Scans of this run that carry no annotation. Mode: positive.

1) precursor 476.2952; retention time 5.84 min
147.0902 [26] | 251.0310 [999] | 252.0341 [115] | 307.0968 [719] | 308.1008 [121] | 309.1015 [27] | 363.1632 [500] | 364.1659 [114] | 419.2286 [31] | 420.2329 [28] | 474.2784 [160] | 476.2939 [462]

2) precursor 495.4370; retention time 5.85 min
71.0479 [115] | 81.0327 [121] | 83.0474 [147] | 95.0501 [182] | 109.0689 [344] | 123.0874 [205] | 124.0881 [105] | 137.1044 [130] | 251.0303 [309] | 307.0984 [326] | 325.0995 [102] | 363.1608 [634] | 364.1634 [100] | 419.2294 [112] | 441.2108 [999] | 442.2184 [356] | 495.4362 [582]

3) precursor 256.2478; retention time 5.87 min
88.0402 [125] | 95.0535 [27] | 102.0587 [87] | 116.0769 [32] | 144.1091 [45] | 158.0918 [22] | 158.1294 [25] | 186.1612 [29] | 256.2474 [999]

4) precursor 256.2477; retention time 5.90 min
69.0287 [38] | 88.0408 [86] | 102.0580 [153] | 256.2479 [999]

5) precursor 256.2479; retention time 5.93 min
88.0399 [143] | 95.0532 [32] | 102.0587 [85] | 130.0934 [32] | 256.2486 [999]

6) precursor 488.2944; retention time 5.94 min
307.0975 [14] | 363.1650 [25] | 380.1700 [12] | 432.2300 [116] | 433.2340 [35] | 488.2950 [999]

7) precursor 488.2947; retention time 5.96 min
358.1519 [16] | 363.1637 [16] | 432.2277 [67] | 433.2313 [16] | 488.2946 [999]

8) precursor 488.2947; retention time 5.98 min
432.2296 [86] | 433.2282 [38] | 434.2403 [16] | 435.2256 [15] | 488.2942 [999]

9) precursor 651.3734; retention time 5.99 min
69.0309 [26] | 81.0342 [29] | 95.0503 [28] | 97.0680 [30] | 109.0687 [27] | 111.0865 [18] | 123.0864 [21] | 211.1866 [25] | 254.2336 [29] | 268.2514 [30] | 279.1389 [33] | 299.2444 [41] | 407.2315 [25] | 481.4236 [59] | 482.4207 [19] | 509.4538 [712] | 510.4568 [219] | 511.4591 [31] | 595.3081 [68] | 651.3737 [999]

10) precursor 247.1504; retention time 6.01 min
70.0280 [64] | 98.0261 [93] | 103.0226 [47] | 120.0515 [260] | 121.0532 [70] | 124.0579 [999] | 125.0607 [78] | 137.0420 [47] | 148.0609 [341] | 153.0414 [73] | 154.0487 [225] | 165.0894 [108]

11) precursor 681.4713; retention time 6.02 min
85.0663 [30] | 95.0518 [48] | 97.0676 [22] | 109.0686 [30] | 123.0878 [38] | 154.9850 [70] | 211.1837 [24] | 285.2291 [905] | 286.2328 [206] | 287.2345 [25] | 297.2281 [23] | 299.2449 [999] | 300.2486 [318] | 301.2495 [29] | 495.4345 [135] | 496.4411 [26] | 507.4341 [72] | 509.4486 [77] | 510.4584 [34] | 511.4572 [21] | 645.4472 [89] | 646.4427 [30] | 678.4805 [23] | 679.4250 [21]

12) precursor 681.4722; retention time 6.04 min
95.0521 [43] | 109.0714 [23] | 123.0875 [32] | 137.1051 [32] | 154.9852 [33] | 285.2289 [832] | 286.2327 [198] | 299.2452 [999] | 300.2483 [205] | 311.2782 [25] | 495.4375 [129] | 496.4438 [40] | 507.4360 [88] | 509.4521 [109] | 510.4572 [47] | 645.4509 [85] | 679.4233 [68]

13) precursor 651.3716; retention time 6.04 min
95.0519 [47] | 97.0669 [56] | 99.0838 [25] | 137.1066 [22] | 254.2288 [29] | 267.1057 [34] | 279.1383 [35] | 283.2461 [39] | 285.2240 [41] | 299.2491 [42] | 311.2793 [23] | 449.2563 [22] | 481.4193 [60] | 509.4528 [879] | 510.4602 [298] | 511.4614 [41] | 595.3113 [77] | 607.3510 [23] | 649.2907 [24] | 649.4293 [24] | 651.3696 [999]

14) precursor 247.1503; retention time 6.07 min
65.9944 [54] | 83.0231 [71] | 98.0266 [135] | 103.0216 [71] | 107.0271 [90] | 120.0496 [393] | 124.0569 [999] | 125.0599 [101] | 148.0587 [269] | 154.0474 [290] | 165.0895 [135] | 172.0891 [56]

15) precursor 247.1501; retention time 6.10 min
98.0249 [48] | 103.0188 [47] | 107.0273 [76] | 120.0513 [251] | 124.0568 [999] | 125.0582 [91] | 148.0603 [399] | 154.0481 [140] | 165.0889 [50]

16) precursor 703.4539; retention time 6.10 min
137.1045 [24] | 176.9702 [79] | 194.9822 [999] | 195.9841 [38] | 285.2284 [151] | 286.2362 [33] | 299.2455 [222] | 300.2490 [41] | 311.2457 [41] | 339.2425 [29] | 387.1840 [135] | 388.1881 [21] | 401.2005 [96] | 405.1963 [341] | 406.2015 [65] | 419.2100 [431] | 420.2103 [105] | 479.2358 [38] | 480.2333 [24] | 507.4442 [34] | 508.4422 [27] | 509.4548 [159] | 510.4616 [78] | 531.4308 [42] | 561.4895 [26] | 659.2863 [38] | 685.4291 [32] | 701.4332 [34] | 703.4558 [410]

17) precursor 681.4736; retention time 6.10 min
85.0663 [27] | 95.0526 [63] | 97.0669 [75] | 109.0681 [42] | 111.0864 [41] | 123.0880 [63] | 137.1053 [33] | 154.9858 [43] | 193.1716 [25] | 211.0164 [25] | 229.1971 [26] | 285.2285 [999] | 286.2324 [203] | 287.2370 [34] | 299.2457 [958] | 300.2478 [241] | 301.2527 [22] | 495.4409 [98] | 496.4410 [33] | 507.4391 [97] | 508.4385 [74] | 509.4546 [516] | 510.4569 [261] | 511.4594 [36] | 645.4554 [47] | 646.4515 [22] | 647.4533 [21]

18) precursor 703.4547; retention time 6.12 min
176.9687 [23] | 194.9814 [999] | 195.9829 [27] | 285.2282 [143] | 299.2440 [159] | 300.2492 [35] | 325.2274 [21] | 387.1825 [68] | 401.1969 [64] | 405.1927 [212] | 406.2003 [56] | 419.2104 [295] | 420.2172 [36] | 493.2505 [24] | 507.4380 [31] | 509.4541 [166] | 510.4544 [73] | 511.4655 [38] | 531.4359 [34] | 701.4384 [21] | 703.4539 [282]

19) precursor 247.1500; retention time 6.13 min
98.0267 [127] | 103.0225 [56] | 107.0276 [55] | 120.0516 [402] | 121.0530 [40] | 124.0573 [999] | 148.0600 [243] | 154.0477 [151] | 165.0879 [59]

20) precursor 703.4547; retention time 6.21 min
95.0523 [23] | 176.9704 [33] | 194.9815 [999] | 195.9846 [42] | 285.2286 [47] | 299.2437 [45] | 387.1816 [26] | 401.1984 [25] | 405.1958 [63] | 419.2124 [62] | 507.4375 [20] | 509.4530 [202] | 510.4558 [79] | 511.4629 [24] | 531.4357 [44] | 703.4528 [164]

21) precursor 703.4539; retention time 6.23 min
176.9688 [32] | 194.9813 [999] | 195.9864 [35] | 285.2276 [29] | 299.2451 [51] | 405.1938 [71] | 419.2082 [80] | 509.4549 [202] | 510.4566 [76] | 531.4368 [40] | 532.4397 [28] | 703.4536 [164]

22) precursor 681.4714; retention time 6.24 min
81.0336 [27] | 95.0514 [58] | 97.0683 [42] | 109.0691 [59] | 111.0851 [34] | 123.0873 [49] | 137.1050 [51] | 151.1228 [29] | 163.9828 [31] | 211.1875 [30] | 225.2022 [29] | 285.2287 [339] | 286.2318 [54] | 299.2454 [435] | 300.2495 [160] | 301.2528 [21] | 495.4378 [37] | 507.4417 [37] | 509.4536 [999] | 510.4569 [410] | 511.4599 [69] | 523.4721 [24] | 660.4703 [25]

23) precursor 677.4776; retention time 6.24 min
81.0329 [42] | 95.0520 [89] | 97.0671 [34] | 109.0694 [64] | 111.0854 [38] | 123.0865 [55] | 137.1057 [39] | 154.9857 [26] | 207.1912 [31] | 211.0176 [24] | 285.2299 [272] | 286.2347 [31] | 299.2454 [856] | 300.2499 [185] | 507.4367 [49] | 509.4529 [999] | 510.4564 [221] | 645.4553 [26] | 659.4669 [77] | 660.4619 [39]

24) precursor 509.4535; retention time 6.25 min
67.0151 [59] | 71.0470 [84] | 81.0332 [47] | 83.0485 [44] | 85.0657 [83] | 95.0509 [387] | 97.0662 [123] | 109.0675 [141] | 111.0851 [202] | 123.0872 [230] | 137.1037 [168] | 211.1833 [79] | 225.2064 [52] | 230.0948 [63] | 232.1119 [91] | 256.2486 [252] | 276.1096 [44] | 283.2461 [120] | 509.4527 [999]

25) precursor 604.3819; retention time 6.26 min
474.2402 [11] | 546.3032 [20] | 548.3179 [96] | 549.3215 [27] | 550.3240 [6] | 602.3666 [154] | 604.3814 [999]

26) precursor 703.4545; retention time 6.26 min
176.9704 [21] | 194.9813 [999] | 195.9845 [35] | 285.2281 [33] | 299.2441 [30] | 405.1936 [55] | 419.2111 [38] | 509.4532 [193] | 510.4573 [70] | 531.4360 [40] | 703.4542 [137]

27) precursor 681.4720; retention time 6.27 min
81.0337 [25] | 85.0653 [35] | 95.0519 [57] | 97.0678 [36] | 109.0693 [71] | 111.0857 [55] | 123.0867 [48] | 125.1030 [22] | 137.1047 [61] | 154.9842 [24] | 163.9827 [27] | 211.1849 [32] | 285.2289 [256] | 286.2326 [45] | 299.2452 [358] | 300.2494 [127] | 495.4372 [33] | 507.4384 [33] | 509.4535 [999] | 510.4558 [406] | 511.4604 [80] | 523.4695 [28] | 545.4471 [21]

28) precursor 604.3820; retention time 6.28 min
474.2463 [13] | 492.2482 [13] | 546.3018 [40] | 547.3040 [20] | 548.3170 [80] | 549.3195 [41] | 602.3661 [330] | 604.3811 [999]

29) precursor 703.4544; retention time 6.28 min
95.0513 [26] | 176.9687 [52] | 194.9817 [999] | 195.9857 [57] | 285.2270 [30] | 299.2437 [42] | 405.1941 [31] | 419.2088 [47] | 509.4526 [176] | 510.4556 [81] | 531.4377 [33] | 703.4528 [126]

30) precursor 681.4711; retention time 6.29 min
81.0339 [28] | 85.0646 [22] | 95.0517 [59] | 97.0670 [32] | 109.0696 [85] | 111.0849 [47] | 123.0865 [31] | 137.1050 [63] | 163.9850 [22] | 193.1740 [22] | 211.1845 [31] | 285.2294 [207] | 286.2324 [39] | 299.2456 [270] | 300.2491 [115] | 495.4394 [21] | 507.4358 [27] | 509.4534 [999] | 510.4570 [425] | 511.4592 [68] | 523.4708 [25]

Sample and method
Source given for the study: Skin microbe isolates
Acquired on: impact HD
Run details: material: culture extract of skin isolate; extract: SPE HLB, 100% MeOH elution; medium: TSB; setting: human skin isolate
Dataset: Human Skin Microbiome Isolates
